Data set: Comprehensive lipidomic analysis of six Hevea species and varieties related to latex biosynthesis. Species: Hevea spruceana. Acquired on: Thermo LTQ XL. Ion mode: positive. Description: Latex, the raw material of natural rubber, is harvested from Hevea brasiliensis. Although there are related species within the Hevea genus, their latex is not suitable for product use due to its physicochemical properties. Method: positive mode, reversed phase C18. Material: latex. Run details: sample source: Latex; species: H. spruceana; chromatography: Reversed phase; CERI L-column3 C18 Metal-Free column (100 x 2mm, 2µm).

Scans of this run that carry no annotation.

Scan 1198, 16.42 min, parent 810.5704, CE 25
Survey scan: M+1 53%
(100.9934 78)
(203.1320 78)
(225.0704 78)
(300.8819 84)
(304.7942 77)
(305.2847 75)
(359.9735 100)
(697.5781 86)
(753.2261 85)
(772.5851 82)

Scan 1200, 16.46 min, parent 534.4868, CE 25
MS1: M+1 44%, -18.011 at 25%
(168.0566 20)
(170.8319 20)
(237.2834 31)
(262.2531 96)
(267.7710 22)
(337.3824 19)
(388.8434 21)
(534.4873 100)

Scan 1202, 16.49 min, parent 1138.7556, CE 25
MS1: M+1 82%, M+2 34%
(106.9490 32)
(135.9516 36)
(232.2486 31)
(242.9507 41)
(242.9736 33)
(249.1320 39)
(277.2594 40)
(280.8336 35)
(452.9601 34)
(454.9565 34)
(478.6810 38)
(537.5190 32)
(563.2267 95)
(619.2712 54)
(675.3547 68)
(729.2919 96)
(731.4103 100)
(787.4801 49)
(793.3510 33)
(843.5563 50)
(941.7156 33)
(1129.8900 78)

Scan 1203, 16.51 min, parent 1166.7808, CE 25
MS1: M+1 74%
(162.1167 59)
(189.8439 57)
(215.0452 48)
(270.9723 56)
(285.7227 62)
(319.1757 44)
(548.6664 50)
(593.6572 58)
(625.9178 60)
(629.4402 56)
(652.8001 50)
(789.2313 59)
(952.5276 64)
(1106.6198 64)
(1129.8835 100)
(1166.7811 79)

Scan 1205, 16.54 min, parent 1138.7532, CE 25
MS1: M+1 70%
(112.1064 21)
(136.0739 21)
(155.8891 22)
(230.1245 20)
(246.9310 24)
(279.8923 19)
(279.9111 18)
(360.2169 24)
(563.2274 75)
(619.2941 64)
(675.3542 79)
(727.6342 27)
(729.2919 64)
(731.4103 100)
(732.2772 23)
(787.4713 32)
(1129.9227 46)

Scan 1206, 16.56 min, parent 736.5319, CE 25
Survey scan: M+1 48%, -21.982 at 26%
(177.1515 6)
(178.1263 6)
(248.9978 6)
(319.2686 6)
(422.1926 6)
(472.7030 6)
(541.0806 7)
(542.8029 7)
(591.7031 7)
(594.5355 5)
(736.5316 100)

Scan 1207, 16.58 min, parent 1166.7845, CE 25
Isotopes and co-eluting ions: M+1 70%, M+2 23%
(106.8622 53)
(137.1794 54)
(172.8935 54)
(188.9026 62)
(404.4810 58)
(457.2254 54)
(710.4068 60)
(771.6522 63)
(813.9509 51)
(1106.6693 68)
(1129.9093 77)
(1132.0587 58)
(1139.4246 58)
(1139.6161 65)
(1166.7910 100)

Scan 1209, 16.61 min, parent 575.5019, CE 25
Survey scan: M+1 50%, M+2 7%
(109.1005 3)
(123.1158 3)
(153.8062 2)
(264.1493 2)
(351.0786 2)
(365.8582 2)
(392.3701 2)
(399.4456 2)
(525.0824 2)
(575.5028 100)

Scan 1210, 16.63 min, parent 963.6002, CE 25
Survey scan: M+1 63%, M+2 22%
(107.0662 6)
(147.9158 3)
(238.9297 3)
(342.9122 3)
(379.7087 3)
(418.8531 3)
(444.8784 3)
(500.4901 3)
(665.7358 3)
(683.3495 6)
(700.2994 3)
(704.1464 3)
(879.5115 5)
(895.4999 4)
(963.5978 100)

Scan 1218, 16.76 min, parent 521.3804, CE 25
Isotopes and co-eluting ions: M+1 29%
(109.9821 4)
(159.8986 5)
(349.2369 5)
(377.2635 6)
(403.8776 6)
(478.5141 5)
(521.3806 100)

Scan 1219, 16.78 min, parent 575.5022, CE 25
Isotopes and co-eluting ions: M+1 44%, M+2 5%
(132.1545 6)
(267.0608 5)
(295.0156 5)
(322.9411 5)
(482.4579 5)
(513.3698 6)
(529.4547 6)
(575.5021 100)

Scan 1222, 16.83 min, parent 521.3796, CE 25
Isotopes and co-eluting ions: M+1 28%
(108.1418 9)
(119.0330 10)
(135.1791 9)
(167.0540 10)
(190.9472 10)
(412.3053 11)
(521.3784 100)

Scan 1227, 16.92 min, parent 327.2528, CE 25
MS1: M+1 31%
(117.9906 11)
(135.8454 10)
(223.1314 12)
(327.2533 100)

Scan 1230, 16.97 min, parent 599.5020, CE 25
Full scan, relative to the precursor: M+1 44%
(109.0998 9)
(195.1374 8)
(221.8824 8)
(233.2914 10)
(245.9379 7)
(260.7131 7)
(343.0359 7)
(440.0340 8)
(599.5020 100)

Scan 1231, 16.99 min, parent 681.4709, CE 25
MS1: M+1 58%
(119.0852 100)
(120.0891 4)
(205.8461 3)
(238.2858 3)
(289.8114 3)
(362.7541 3)
(560.5126 3)
(681.4718 16)

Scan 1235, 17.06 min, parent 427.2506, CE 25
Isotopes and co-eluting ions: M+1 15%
(214.9845 5)
(229.0007 12)
(427.2512 100)

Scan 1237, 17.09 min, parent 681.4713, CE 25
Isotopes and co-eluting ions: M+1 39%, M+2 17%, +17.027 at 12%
(119.0852 100)
(120.0887 7)
(121.1059 2)
(335.9285 2)
(486.8613 3)
(601.6572 2)
(681.4680 13)

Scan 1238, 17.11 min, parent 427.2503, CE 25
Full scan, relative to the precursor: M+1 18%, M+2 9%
(127.0752 5)
(218.2215 5)
(275.0447 7)
(283.8842 6)
(289.0588 19)
(341.1258 6)
(415.2059 5)
(427.2511 100)

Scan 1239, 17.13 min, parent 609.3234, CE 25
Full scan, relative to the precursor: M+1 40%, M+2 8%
(170.0133 3)
(203.2351 3)
(206.9028 3)
(237.0701 3)
(289.1549 4)
(325.3822 3)
(586.5524 4)
(598.2279 4)
(609.3248 100)

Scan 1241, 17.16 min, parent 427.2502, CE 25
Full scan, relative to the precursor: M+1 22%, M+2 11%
(273.0643 6)
(289.0577 11)
(375.1979 6)
(387.8003 6)
(420.3316 6)
(427.2509 100)

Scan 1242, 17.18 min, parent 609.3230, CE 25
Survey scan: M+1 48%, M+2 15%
(115.9145 5)
(162.8789 4)
(226.0293 5)
(234.1228 4)
(302.7925 5)
(354.0844 5)
(360.7757 5)
(429.9070 5)
(594.5574 4)
(609.3241 100)

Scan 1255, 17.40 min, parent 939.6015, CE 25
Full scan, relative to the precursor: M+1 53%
(176.8200 5)
(244.0291 5)
(299.9679 5)
(307.1848 6)
(562.0035 4)
(618.5266 5)
(754.0997 5)
(939.5992 100)

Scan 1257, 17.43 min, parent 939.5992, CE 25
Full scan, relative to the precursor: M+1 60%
(110.0279 6)
(192.0606 6)
(229.9497 6)
(260.8106 6)
(276.1208 5)
(314.9937 5)
(345.2479 5)
(363.2748 6)
(451.1078 6)
(472.3972 6)
(475.8203 6)
(506.8149 6)
(534.3349 6)
(750.1490 5)
(939.5970 100)

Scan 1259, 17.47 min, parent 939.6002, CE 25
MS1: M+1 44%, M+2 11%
(152.0964 8)
(172.8142 7)
(179.2123 7)
(331.8688 7)
(683.3306 7)
(712.7045 8)
(939.5989 100)

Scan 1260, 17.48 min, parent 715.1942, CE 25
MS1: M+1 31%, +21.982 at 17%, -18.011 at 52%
(121.0278 100)
(288.3520 13)
(350.8495 14)
(373.0880 15)
(386.7631 13)
(448.5330 13)
(457.6912 12)
(689.9644 13)
(695.6794 14)
(697.1798 82)
(698.1772 15)

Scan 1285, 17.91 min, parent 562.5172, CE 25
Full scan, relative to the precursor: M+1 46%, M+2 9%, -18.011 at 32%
(215.9099 14)
(237.8274 13)
(250.2524 15)
(262.2530 100)
(280.2601 20)
(311.1017 15)
(313.8361 14)
(362.0041 12)
(420.3015 12)
(537.1973 13)
(544.5068 29)
(545.5153 14)
(552.0062 14)
(562.5211 56)

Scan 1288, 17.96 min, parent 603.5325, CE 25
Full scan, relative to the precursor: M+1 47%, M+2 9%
(104.1145 3)
(109.1003 5)
(113.9511 4)
(140.0778 4)
(140.1660 3)
(165.8277 4)
(195.1968 4)
(283.1064 3)
(322.9337 4)
(386.7395 3)
(444.3436 3)
(470.0054 3)
(598.1769 3)
(603.5320 100)

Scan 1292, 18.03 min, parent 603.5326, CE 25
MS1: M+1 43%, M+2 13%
(177.9126 5)
(195.0271 6)
(212.1345 5)
(264.8401 5)
(265.2336 5)
(354.9156 5)
(418.2325 5)
(492.3319 5)
(558.2163 5)
(603.5333 100)

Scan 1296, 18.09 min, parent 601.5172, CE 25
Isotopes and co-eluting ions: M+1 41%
(102.9820 7)
(138.9649 6)
(177.9993 6)
(192.9783 5)
(192.9897 5)
(221.8057 5)
(318.0543 6)
(343.2368 6)
(383.3164 6)
(448.3833 7)
(499.0067 6)
(499.0448 6)
(509.2498 7)
(601.5176 100)

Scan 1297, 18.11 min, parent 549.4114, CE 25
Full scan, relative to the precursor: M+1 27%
(100.0990 10)
(100.9934 10)
(113.8483 10)
(132.1407 9)
(206.9628 12)
(266.1934 10)
(418.9117 13)
(447.8302 9)
(472.8502 11)
(532.4892 11)
(549.4113 100)

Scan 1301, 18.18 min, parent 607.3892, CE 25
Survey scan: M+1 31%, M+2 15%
(107.1449 14)
(111.9840 14)
(190.8918 15)
(192.9432 13)
(231.1424 13)
(258.7526 16)
(260.0810 17)
(465.4345 19)
(495.2626 100)
(551.3262 82)
(607.3931 81)

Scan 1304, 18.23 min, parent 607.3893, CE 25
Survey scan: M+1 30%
(237.0808 25)
(270.7397 20)
(383.8240 21)
(495.2637 100)
(551.3271 93)
(560.3693 23)
(607.3887 98)

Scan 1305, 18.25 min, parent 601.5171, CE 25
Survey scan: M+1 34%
(115.0483 10)
(169.0420 9)
(171.9824 10)
(192.1839 10)
(196.9022 11)
(394.3470 10)
(491.8614 10)
(601.5178 100)

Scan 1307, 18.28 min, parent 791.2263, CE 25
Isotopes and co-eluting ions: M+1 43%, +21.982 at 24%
(108.0488 13)
(121.0279 100)
(124.1351 14)
(131.1289 13)
(177.0766 16)
(213.0520 16)
(232.0750 16)
(306.7165 14)
(394.7801 16)
(424.8488 18)
(527.1594 16)
(656.6758 18)
(791.2281 68)

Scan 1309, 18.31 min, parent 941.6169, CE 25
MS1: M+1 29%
(107.9182 9)
(144.1215 8)
(226.8783 9)
(325.1671 7)
(329.1305 7)
(332.1199 7)
(386.2765 9)
(455.2484 10)
(537.8006 9)
(652.9686 8)
(870.0629 10)
(934.1952 12)
(941.6102 100)

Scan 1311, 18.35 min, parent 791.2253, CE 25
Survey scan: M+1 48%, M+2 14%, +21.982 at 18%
(121.0275 100)
(182.7900 14)
(187.8736 14)
(213.0532 24)
(270.2439 16)
(392.8893 16)
(403.1423 12)
(461.6683 14)
(532.7059 15)
(574.5444 17)
(625.8436 15)
(697.1814 20)
(783.8052 14)
(791.2260 79)

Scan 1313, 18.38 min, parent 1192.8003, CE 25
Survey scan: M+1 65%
(110.0032 9)
(259.1682 100)
(270.3024 9)
(329.8083 9)
(347.9808 9)
(522.4384 10)
(550.2803 12)
(721.4936 8)
(1129.9012 15)

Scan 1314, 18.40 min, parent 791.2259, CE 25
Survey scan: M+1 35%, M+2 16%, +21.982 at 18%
(121.0275 100)
(123.0472 15)
(153.1821 16)
(184.0718 17)
(213.0542 41)
(220.1593 15)
(303.2761 15)
(326.0026 14)
(352.8716 14)
(697.1826 23)
(722.0523 17)
(791.2227 74)

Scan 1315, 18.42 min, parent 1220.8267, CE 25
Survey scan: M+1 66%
(118.1174 8)
(214.0513 7)
(259.1680 100)
(264.2669 9)
(265.7076 8)
(340.8002 8)
(383.2133 8)
(725.0886 10)
(816.0238 8)
(1129.9001 16)
(1220.8400 11)

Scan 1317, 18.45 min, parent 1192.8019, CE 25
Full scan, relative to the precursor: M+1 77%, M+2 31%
(111.0002 6)
(146.1895 5)
(169.7938 7)
(206.8568 6)
(215.9234 6)
(228.9419 6)
(229.2008 7)
(259.1679 100)
(266.2389 7)
(280.3311 6)
(331.6796 7)
(344.3066 7)
(431.4047 7)
(582.6293 7)
(807.4087 7)
(1090.3512 6)
(1106.6560 8)
(1129.8806 12)
